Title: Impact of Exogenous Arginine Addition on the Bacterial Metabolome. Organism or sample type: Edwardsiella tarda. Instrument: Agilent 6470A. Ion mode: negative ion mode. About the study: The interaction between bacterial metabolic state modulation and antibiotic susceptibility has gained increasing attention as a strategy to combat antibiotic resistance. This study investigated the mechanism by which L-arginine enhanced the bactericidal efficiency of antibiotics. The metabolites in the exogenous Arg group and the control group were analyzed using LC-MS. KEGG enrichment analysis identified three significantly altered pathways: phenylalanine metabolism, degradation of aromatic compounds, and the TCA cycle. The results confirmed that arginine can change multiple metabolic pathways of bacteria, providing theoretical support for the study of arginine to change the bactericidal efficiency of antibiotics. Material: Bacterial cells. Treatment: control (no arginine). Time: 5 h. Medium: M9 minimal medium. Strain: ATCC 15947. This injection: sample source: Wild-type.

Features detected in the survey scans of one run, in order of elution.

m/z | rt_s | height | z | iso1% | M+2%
365.887 | 364 | 8.3e5 | - | - | -
152.034 | 364 | 3.5e6 | - | - | -
216.988 | 364 | 2.7e6 | - | - | -
397.030 | 364 | 2.6e6 | - | - | -
477.037 | 364 | 1.5e6 | - | - | -
289.934 | 364 | 1.0e6 | - | - | -
515.034 | 364 | 7.6e5 | - | - | -
165.055 | 365 | 5.2e6 | - | - | -
368.998 | 365 | 5.1e6 | - | - | -
399.008 | 365 | 3.5e6 | - | - | -
365.023 | 365 | 3.0e6 | - | - | -
206.988 | 365 | 3.0e6 | - | - | -
293.003 | 365 | 2.0e6 | - | - | -
351.044 | 365 | 1.4e6 | - | - | -
329.022 | 365 | 1.4e6 | - | - | -
371.900 | 365 | 1.2e6 | - | - | -
251.092 | 365 | 1.0e6 | - | - | -
519.008 | 365 | 9.4e5 | - | - | -
465.037 | 365 | 9.3e5 | - | - | -
497.044 | 365 | 7.6e5 | - | - | -
223.094 | 365 | 5.9e6 | - | - | -
383.014 | 365 | 4.6e6 | - | - | -
431.014 | 365 | 3.2e6 | - | - | -
222.999 | 365 | 3.1e6 | - | - | -
384.992 | 365 | 2.6e6 | - | - | -
251.011 | 365 | 1.7e6 | - | - | -
291.082 | 365 | 1.5e6 | - | - | -
261.015 | 365 | 1.5e6 | - | - | -
411.045 | 365 | 1.1e6 | - | - | -
293.023 | 365 | 1.0e6 | - | - | -
356.023 | 365 | 7.7e5 | - | - | -
207.066 | 366 | 4.7e6 | - | - | -
300.991 | 366 | 4.3e6 | - | - | -
269.002 | 366 | 3.2e6 | - | - | -
275.054 | 366 | 2.6e6 | - | - | -
311.012 | 366 | 2.5e6 | - | - | -
317.022 | 366 | 1.7e6 | - | - | -
164.926 | 366 | 7.6e5 | - | - | -
332.998 | 367 | 3.3e6 | - | - | -
277.010 | 367 | 1.9e6 | - | - | -
211.018 | 367 | 1.2e6 | - | - | -
367.039 | 367 | 1.1e6 | - | - | -
291.025 | 367 | 7.1e5 | - | - | -
446.905 | 367 | 7.0e5 | - | - | -
252.903 | 367 | 7.0e5 | - | - | -
248.995 | 367 | 3.6e6 | - | - | -
369.035 | 367 | 3.1e6 | - | - | -
304.083 | 367 | 1.4e6 | - | - | -
265.108 | 367 | 1.4e6 | - | - | -
269.021 | 367 | 1.2e6 | - | - | -
496.937 | 367 | 7.6e5 | - | - | -
185.117 | 368 | 5.3e6 | - | - | -
299.026 | 368 | 3.6e6 | - | - | -
263.012 | 368 | 2.1e6 | - | - | -
371.032 | 368 | 7.7e5 | - | - | -
324.991 | 368 | 4.0e6 | - | - | -
303.007 | 368 | 3.5e6 | - | - | -
252.990 | 368 | 3.0e6 | - | - | -
335.013 | 368 | 3.0e6 | - | - | -
297.016 | 368 | 1.6e6 | - | - | -
349.029 | 368 | 1.5e6 | - | - | -
387.026 | 369 | 5.4e6 | - | - | -
294.982 | 369 | 4.5e6 | - | - | -
296.147 | 369 | 4.2e6 | - | - | -
371.014 | 369 | 4.0e6 | - | - | -
262.994 | 369 | 4.0e6 | - | - | -
284.997 | 369 | 3.9e6 | - | - | -
238.994 | 369 | 2.8e6 | - | - | -
315.007 | 369 | 2.8e6 | - | - | -
287.012 | 369 | 2.7e6 | - | - | -
267.007 | 369 | 2.6e6 | - | - | -
385.030 | 369 | 2.1e6 | - | - | -
250.142 | 369 | 2.0e6 | - | - | -
159.102 | 369 | 1.7e6 | - | - | -
338.012 | 369 | 1.6e6 | - | - | -
292.007 | 369 | 1.4e6 | - | - | -
247.053 | 369 | 1.2e6 | - | - | -
324.033 | 369 | 9.0e5 | - | - | -
289.027 | 369 | 8.5e5 | - | - | -
555.029 | 369 | 7.8e5 | - | - | -
401.004 | 370 | 5.0e6 | - | - | -
163.039 | 370 | 4.1e6 | - | - | -
282.132 | 370 | 2.6e6 | - | - | -
401.041 | 370 | 2.1e6 | - | - | -
429.036 | 370 | 2.0e6 | - | - | -
339.181 | 370 | 2.0e6 | - | - | -
495.028 | 370 | 1.9e6 | - | - | -
309.016 | 370 | 1.5e6 | - | - | -
527.034 | 370 | 1.4e6 | - | - | -
231.027 | 370 | 1.2e6 | - | - | -
383.050 | 370 | 1.1e6 | - | - | -
383.032 | 370 | 7.6e5 | - | - | -
415.020 | 370 | 3.7e6 | - | - | -
419.032 | 370 | 3.6e6 | - | - | -
240.990 | 370 | 3.2e6 | - | - | -
395.013 | 370 | 2.6e6 | - | - | -
284.981 | 370 | 1.4e6 | - | - | -
187.133 | 370 | 1.1e6 | - | - | -
342.007 | 370 | 1.0e6 | - | - | -
130.086 | 370 | 9.4e5 | - | - | -
